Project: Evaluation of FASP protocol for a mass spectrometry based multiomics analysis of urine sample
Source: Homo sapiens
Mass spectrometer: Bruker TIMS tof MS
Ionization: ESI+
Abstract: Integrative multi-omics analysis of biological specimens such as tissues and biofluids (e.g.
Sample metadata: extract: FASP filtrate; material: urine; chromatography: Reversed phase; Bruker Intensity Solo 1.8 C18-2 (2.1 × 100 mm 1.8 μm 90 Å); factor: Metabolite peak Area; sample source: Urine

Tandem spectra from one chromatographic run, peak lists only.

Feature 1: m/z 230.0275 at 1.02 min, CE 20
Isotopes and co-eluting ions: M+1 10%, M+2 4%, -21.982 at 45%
40.9604 / 100,
43.0526 / 23,
58.0669 / 23,
74.8897 / 23,
114.8909 / 77,
163.8747 / 23,
203.0331 / 92,
227.2275 / 23

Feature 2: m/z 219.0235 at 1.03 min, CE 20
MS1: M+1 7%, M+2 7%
51.0043 / 21,
69.0703 / 67,
74.9632 / 21,
153.8773 / 21,
178.0580 / 100,
195.0360 / 21,
209.0801 / 21

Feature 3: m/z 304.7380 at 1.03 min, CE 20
40.9606 / 56,
109.9649 / 61,
112.8934 / 100,
114.8941 / 62,
115.0363 / 97,
146.9800 / 79,
162.0310 / 50,
164.9167 / 52,
183.9600 / 74,
184.9546 / 50,
188.8217 / 79,
190.8418 / 59,
198.9866 / 59,
225.0324 / 56,
226.0490 / 45,
226.9887 / 52,
262.0043 / 61,
264.1325 / 74

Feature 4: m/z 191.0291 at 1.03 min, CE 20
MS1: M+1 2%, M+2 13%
43.0567 / 97,
56.8967 / 15,
57.0518 / 66,
60.0806 / 100,
174.1223 / 15

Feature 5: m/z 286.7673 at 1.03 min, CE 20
40.9604 / 48,
53.9552 / 5,
56.9641 / 43,
80.9461 / 27,
85.2350 / 5,
98.9177 / 19,
112.8939 / 100,
114.8900 / 27,
124.9634 / 5,
151.4982 / 5,
158.8737 / 36,
158.9107 / 25,
170.9805 / 25,
187.8943 / 5,
191.0725 / 5,
220.0616 / 21,
220.9334 / 13,
230.0289 / 12

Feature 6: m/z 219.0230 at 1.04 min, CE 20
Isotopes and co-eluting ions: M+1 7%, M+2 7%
40.9605 / 100,
51.0245 / 5,
87.0042 / 5,
128.0286 / 5,
141.9986 / 5,
158.9010 / 13,
192.0884 / 5,
195.1414 / 5

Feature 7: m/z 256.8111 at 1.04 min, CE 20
40.9604 / 50,
42.6524 / 44,
56.9630 / 49,
80.9462 / 30,
82.9447 / 100,
83.0208 / 51,
118.9202 / 52,
135.9600 / 34,
136.9298 / 35,
136.9570 / 37,
154.9709 / 14,
159.0157 / 27,
164.9296 / 51,
164.9405 / 18,
196.8644 / 40,
198.8719 / 43,
200.0370 / 88,
210.9980 / 25

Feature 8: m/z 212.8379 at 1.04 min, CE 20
41.0677 / 28,
49.8658 / 21,
60.3538 / 21,
74.9295 / 100,
80.5109 / 21,
94.3436 / 21,
112.6232 / 21,
123.7995 / 21,
139.5965 / 21,
140.0053 / 21,
169.9171 / 21,
188.9082 / 21,
193.9882 / 21,
197.9973 / 21

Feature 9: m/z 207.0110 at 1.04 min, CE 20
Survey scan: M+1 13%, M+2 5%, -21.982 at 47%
53.2029 / 100,
66.6018 / 100,
131.1777 / 100,
157.5823 / 100,
172.0710 / 100

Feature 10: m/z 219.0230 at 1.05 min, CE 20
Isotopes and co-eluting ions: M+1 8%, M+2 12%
40.9603 / 100,
41.0378 / 67,
159.0418 / 75,
176.8206 / 16,
182.8017 / 16,
190.9226 / 16

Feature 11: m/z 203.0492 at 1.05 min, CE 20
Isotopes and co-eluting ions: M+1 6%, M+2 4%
56.9640 / 35,
84.0783 / 30,
84.9591 / 100,
85.0508 / 5,
98.9836 / 25,
119.0576 / 5,
173.0460 / 25

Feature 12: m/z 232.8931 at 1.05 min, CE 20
40.6772 / 14,
43.1620 / 14,
52.7544 / 14,
69.3907 / 14,
75.6861 / 14,
96.9192 / 100,
139.5445 / 14,
139.7711 / 14,
145.9361 / 14,
181.3257 / 14,
196.8770 / 68,
198.6436 / 14,
231.2682 / 14

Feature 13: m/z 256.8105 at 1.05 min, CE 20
40.3571 / 6,
40.9610 / 63,
45.0331 / 41,
46.0623 / 32,
55.9793 / 62,
56.9637 / 100,
69.5833 / 6,
71.0051 / 6,
79.7091 / 6,
80.9448 / 20,
82.9437 / 27,
88.9426 / 6,
109.3054 / 6,
118.9204 / 38,
135.4385 / 6,
159.0160 / 25,
195.9892 / 19,
201.1688 / 12

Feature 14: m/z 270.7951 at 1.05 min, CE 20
40.9619 / 88,
40.9734 / 17,
47.6186 / 7,
48.0774 / 7,
62.9812 / 34,
80.9462 / 100,
82.9434 / 30,
96.9199 / 29,
107.0590 / 39,
118.9206 / 42,
119.5829 / 7,
129.9744 / 7,
141.4746 / 7,
164.0518 / 7,
210.8905 / 26,
229.0386 / 28,
234.0345 / 31,
248.2824 / 7

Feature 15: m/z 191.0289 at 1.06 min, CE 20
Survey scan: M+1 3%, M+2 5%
61.0837 / 96,
84.0792 / 96,
84.9938 / 62,
85.0810 / 100,
94.0095 / 17,
103.8858 / 17,
104.8847 / 17,
139.9049 / 17,
152.9992 / 17

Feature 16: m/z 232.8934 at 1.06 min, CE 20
40.5490 / 18,
40.9613 / 82,
62.9812 / 66,
63.4712 / 18,
79.4258 / 18,
90.8979 / 18,
96.9213 / 70,
116.8182 / 18,
133.4484 / 18,
147.0238 / 100,
147.3904 / 18,
149.6929 / 18,
149.8929 / 18,
159.8276 / 18,
166.8497 / 18

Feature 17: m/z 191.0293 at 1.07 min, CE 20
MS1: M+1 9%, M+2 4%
42.0000 / 100,
84.0134 / 35,
84.0840 / 30,
84.9916 / 32,
125.8399 / 8,
131.0011 / 49,
147.0226 / 40,
149.0191 / 50,
159.1884 / 8,
160.8586 / 8,
188.0623 / 8

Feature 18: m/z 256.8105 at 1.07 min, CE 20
46.9864 / 30,
62.9602 / 38,
70.6005 / 7,
72.0953 / 7,
80.9470 / 34,
82.9430 / 31,
83.0234 / 25,
98.9837 / 8,
118.9193 / 61,
140.8991 / 29,
142.9533 / 41,
145.0429 / 27,
159.0168 / 100,
160.0162 / 32,
196.8647 / 28,
214.9775 / 33,
233.9865 / 26,
239.9826 / 19

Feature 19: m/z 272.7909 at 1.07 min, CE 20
40.3122 / 12,
40.9615 / 37,
42.7808 / 9,
57.3909 / 9,
59.8967 / 9,
60.3232 / 9,
62.7197 / 9,
79.1795 / 9,
80.9460 / 28,
90.9745 / 39,
98.9177 / 67,
108.0862 / 9,
136.0462 / 35,
153.9861 / 38,
180.8987 / 52,
212.8417 / 41,
214.0218 / 54,
214.0540 / 100

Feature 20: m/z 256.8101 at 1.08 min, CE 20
40.0615 / 11,
40.9590 / 11,
41.0382 / 29,
56.9631 / 51,
69.9969 / 6,
71.7754 / 6,
73.2879 / 6,
76.9271 / 37,
80.9471 / 100,
98.9856 / 39,
118.9174 / 28,
136.9287 / 35,
154.9396 / 28,
171.9613 / 14,
172.9799 / 38,
178.0327 / 35,
196.9597 / 19,
214.9726 / 13

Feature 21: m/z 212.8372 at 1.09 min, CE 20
40.9604 / 73,
43.0537 / 84,
57.6974 / 16,
61.9750 / 16,
62.9813 / 59,
64.4845 / 16,
68.0464 / 100,
68.9306 / 16,
70.3867 / 16,
93.5666 / 16,
102.3664 / 16,
125.9669 / 16,
126.2599 / 16,
173.7140 / 16,
174.5374 / 16,
176.0023 / 16,
205.0386 / 16

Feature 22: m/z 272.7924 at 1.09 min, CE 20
40.9608 / 100,
43.7172 / 9,
59.6986 / 9,
77.3497 / 9,
81.5905 / 9,
96.9237 / 26,
111.4221 / 9,
118.6361 / 9,
121.8659 / 9,
131.1237 / 9,
140.5004 / 9,
156.8730 / 32,
187.6660 / 9,
197.4249 / 9,
216.0112 / 89,
230.9295 / 24,
234.3859 / 9

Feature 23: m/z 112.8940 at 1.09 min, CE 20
40.9909 / 4,
42.0327 / 4,
43.0284 / 33,
44.0488 / 100,
45.0407 / 1,
54.0327 / 1,
72.0408 / 5

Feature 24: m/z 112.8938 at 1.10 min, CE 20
42.0357 / 3,
43.0294 / 23,
44.0489 / 100,
56.0501 / 3

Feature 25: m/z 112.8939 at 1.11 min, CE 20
42.0335 / 3,
43.0287 / 14,
43.0386 / 9,
44.0490 / 100,
86.0699 / 4

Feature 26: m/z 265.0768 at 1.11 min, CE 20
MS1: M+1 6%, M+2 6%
45.0427 / 43,
51.0043 / 9,
56.0499 / 38,
56.9644 / 100,
62.9813 / 56,
68.0478 / 49,
84.9587 / 87,
98.9839 / 26,
144.9900 / 97,
152.0189 / 22,
153.0279 / 32,
153.0498 / 9,
162.9965 / 28,
163.0331 / 56,
164.9184 / 42,
181.0105 / 11,
193.0430 / 34,
205.0187 / 72

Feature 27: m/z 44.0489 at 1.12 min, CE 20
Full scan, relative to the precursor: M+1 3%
43.8587 / 100

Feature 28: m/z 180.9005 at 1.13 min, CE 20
60.9497 / 100,
62.9810 / 71,
71.9593 / 17,
84.0074 / 67,
89.7120 / 17,
91.7752 / 17,
93.3842 / 17,
101.9184 / 17,
102.7802 / 17,
132.3106 / 17,
136.2078 / 19,
144.9912 / 33

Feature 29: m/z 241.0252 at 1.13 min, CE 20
42.9228 / 8,
43.0278 / 44,
44.0512 / 48,
46.9865 / 46,
47.9900 / 37,
53.0379 / 36,
53.7672 / 8,
56.0475 / 39,
59.0485 / 28,
61.0396 / 52,
62.9808 / 100,
114.0609 / 42,
119.9889 / 37,
132.3911 / 10,
144.0383 / 41,
145.0432 / 17,
162.0511 / 36,
183.0185 / 33

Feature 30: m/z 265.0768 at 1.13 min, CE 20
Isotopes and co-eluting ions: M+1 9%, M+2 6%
51.9538 / 16,
112.0920 / 55,
112.9890 / 100,
152.0247 / 64,
153.0229 / 64,
154.0240 / 84,
208.8869 / 16
